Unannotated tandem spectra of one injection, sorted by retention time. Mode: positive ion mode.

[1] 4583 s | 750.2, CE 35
mz,intensity
731.6,100
661.9,90
734.8,73
706.3,72
307.4,61
732.2,57
557.5,52
708.8,51
696.1,43
256.0,39

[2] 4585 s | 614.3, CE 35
mz,intensity
555.8,100
597.6,85
350.8,50
578.0,50
349.6,48
306.6,40
595.7,39
510.4,36
582.2,35
422.6,32

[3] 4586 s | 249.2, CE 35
mz,intensity
173.0,100
114.9,33
231.1,16
117.0,15
175.0,8
100.8,8

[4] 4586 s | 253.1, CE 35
mz,intensity
152.0,100
150.9,88
236.1,47
239.1,25
226.2,19
129.1,13
129.9,12
253.2,11
162.1,10
198.1,9

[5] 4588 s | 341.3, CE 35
mz,intensity
325.2,100

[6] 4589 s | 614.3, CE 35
mz,intensity
595.9,100
597.2,83
543.1,52
587.6,48
523.6,46
578.3,42
283.1,40
394.6,37
500.6,36
359.1,34

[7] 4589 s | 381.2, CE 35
mz,intensity
363.2,100

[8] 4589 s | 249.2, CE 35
mz,intensity
172.9,100
114.9,28
231.1,17
116.9,12
100.9,9
174.9,8
203.1,4

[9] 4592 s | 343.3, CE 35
mz,intensity
325.2,100
307.3,4

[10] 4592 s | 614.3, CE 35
mz,intensity
596.1,100
578.3,36
599.1,29
582.0,22
542.0,21
442.3,21
526.7,20
403.4,19
307.5,18
284.0,18

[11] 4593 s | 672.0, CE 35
mz,intensity
653.5,100
567.4,78
648.6,73
654.4,60
637.3,57
367.1,52
635.2,44
636.3,41
495.4,41
512.4,41

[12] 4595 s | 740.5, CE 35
mz,intensity
599.5,100

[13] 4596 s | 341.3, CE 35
mz,intensity
325.2,100
307.3,4

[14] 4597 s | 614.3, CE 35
mz,intensity
595.7,100
596.6,36
483.8,23
352.2,22
385.2,22
468.3,19
571.6,19
597.4,17
521.4,17
354.3,15

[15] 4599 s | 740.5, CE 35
mz,intensity
599.5,100

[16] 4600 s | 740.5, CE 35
mz,intensity
599.5,100
600.6,27

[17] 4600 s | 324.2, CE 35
mz,intensity
268.2,100

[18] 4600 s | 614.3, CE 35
mz,intensity
528.3,100
596.0,99
577.6,85
596.7,81
540.2,69
567.0,69
599.2,69
524.4,63
525.4,59
537.3,58

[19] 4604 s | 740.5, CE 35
mz,intensity
599.5,100

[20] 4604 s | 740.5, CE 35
mz,intensity
599.5,100
600.5,24

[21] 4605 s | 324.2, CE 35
mz,intensity
268.1,100

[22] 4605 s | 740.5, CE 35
mz,intensity
600.4,100
601.5,27

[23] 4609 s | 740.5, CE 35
mz,intensity
599.5,100
600.5,26

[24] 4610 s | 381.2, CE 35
mz,intensity
363.3,100

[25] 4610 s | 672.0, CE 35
mz,intensity
654.5,100
311.2,78
451.4,78
625.3,77
567.3,75
653.0,75
313.1,69
495.3,67
511.3,63
538.6,58

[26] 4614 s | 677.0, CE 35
mz,intensity
631.3,100
644.9,62
641.7,58
385.2,55
574.4,51
461.3,49
640.3,49
601.4,48
537.5,47
341.2,47

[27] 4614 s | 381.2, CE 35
mz,intensity
363.3,100

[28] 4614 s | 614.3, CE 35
mz,intensity
596.4,100
597.3,52
573.6,39
590.7,35
542.3,32
483.9,30
425.2,30
572.4,28
541.4,27
555.3,25

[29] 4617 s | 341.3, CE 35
mz,intensity
325.2,100

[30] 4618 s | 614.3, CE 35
mz,intensity
555.3,100
556.3,68
596.5,60
516.5,37
570.3,37
255.2,35
479.7,28
523.4,27
336.4,26
368.5,26

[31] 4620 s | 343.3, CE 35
mz,intensity
325.2,100

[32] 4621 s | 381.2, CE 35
mz,intensity
363.3,100

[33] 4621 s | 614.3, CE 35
mz,intensity
555.3,100
596.3,53
556.4,29
560.1,24
595.1,22
569.2,22
349.4,21
526.2,20
599.1,18
286.4,18

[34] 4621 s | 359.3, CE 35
mz,intensity
341.2,100
251.2,16
271.3,12
265.1,11
323.3,10
268.9,9
247.2,8
313.4,7
211.1,6
322.0,5

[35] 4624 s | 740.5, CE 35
mz,intensity
599.5,100

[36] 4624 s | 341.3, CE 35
mz,intensity
325.2,100

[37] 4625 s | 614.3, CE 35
mz,intensity
555.3,100
556.3,69
596.0,56
596.6,40
296.2,34
578.2,32
278.1,30
406.4,28
605.3,27
494.0,27

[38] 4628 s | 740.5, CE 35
mz,intensity
599.5,100

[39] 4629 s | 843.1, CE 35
mz,intensity
824.2,100
809.1,97
465.0,96
695.6,86
617.3,74
378.1,73
484.1,71
326.1,66
407.3,59
616.3,59

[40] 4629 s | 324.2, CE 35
mz,intensity
268.1,100

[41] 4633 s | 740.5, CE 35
mz,intensity
599.5,100

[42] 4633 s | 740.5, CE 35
mz,intensity
599.5,100
600.6,23

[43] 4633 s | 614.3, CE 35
mz,intensity
555.3,100
596.1,84
352.1,27
556.3,22
596.9,21
564.2,20
551.3,15
565.3,15
572.6,14
554.0,14

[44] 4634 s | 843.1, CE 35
mz,intensity
548.3,100
473.4,100
495.4,94
642.3,93
684.3,86
804.3,85
796.1,83
618.4,79
484.8,76
827.4,69

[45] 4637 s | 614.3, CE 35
mz,intensity
555.3,100
556.2,75
596.2,73
597.2,53
523.9,44
554.2,37
581.9,35
301.0,34
349.3,34
570.4,30

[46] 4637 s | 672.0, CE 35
mz,intensity
653.4,100
654.4,87
583.3,71
636.5,63
513.1,51
567.2,46
485.3,46
617.3,42
638.5,41
491.4,37

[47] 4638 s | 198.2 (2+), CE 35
mz,intensity
96.9,100
82.9,90
106.9,64
120.9,48
68.9,47
94.9,44
92.9,41
80.9,40
114.0,30
128.0,26

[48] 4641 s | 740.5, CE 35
mz,intensity
599.5,100
600.6,24

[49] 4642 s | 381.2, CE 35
mz,intensity
363.2,100

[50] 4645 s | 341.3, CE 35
mz,intensity
325.2,100

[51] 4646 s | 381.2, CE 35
mz,intensity
363.3,100

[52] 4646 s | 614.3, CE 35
mz,intensity
555.3,100
596.3,54
556.3,28
542.2,11
572.4,11
578.3,10
309.0,9
257.3,8
306.4,8
568.0,8

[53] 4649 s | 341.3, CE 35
mz,intensity
325.2,100
307.2,5

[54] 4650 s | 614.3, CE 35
mz,intensity
555.4,100
556.3,53
572.5,43
554.7,40
596.3,34
595.6,23
523.7,22
568.1,18
310.4,16
578.9,16

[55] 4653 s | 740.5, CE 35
mz,intensity
599.5,100

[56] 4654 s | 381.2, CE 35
mz,intensity
363.3,100
308.3,5

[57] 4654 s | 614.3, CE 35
mz,intensity
555.3,100
556.3,59
596.2,21
595.3,19
597.6,19
572.2,13
349.5,12
312.2,12
587.5,12
538.2,12

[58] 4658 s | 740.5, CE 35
mz,intensity
599.5,100

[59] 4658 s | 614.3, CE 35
mz,intensity
555.3,100
596.2,63
556.3,36
525.0,24
546.6,20
572.5,19
561.0,18
483.3,14
569.2,11
593.0,11

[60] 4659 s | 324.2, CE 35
mz,intensity
268.1,100
212.1,4

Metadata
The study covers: Daucus carota, Capsicum annuum, Malus pumila, Brassica oleracea var. italica
Mass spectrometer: LTQ-FT (Thermo Fisher Scientific)
Sample: tissue: fruit; organism: Malus pumila; isolate: KDRI2022_SE62_KP001
Title: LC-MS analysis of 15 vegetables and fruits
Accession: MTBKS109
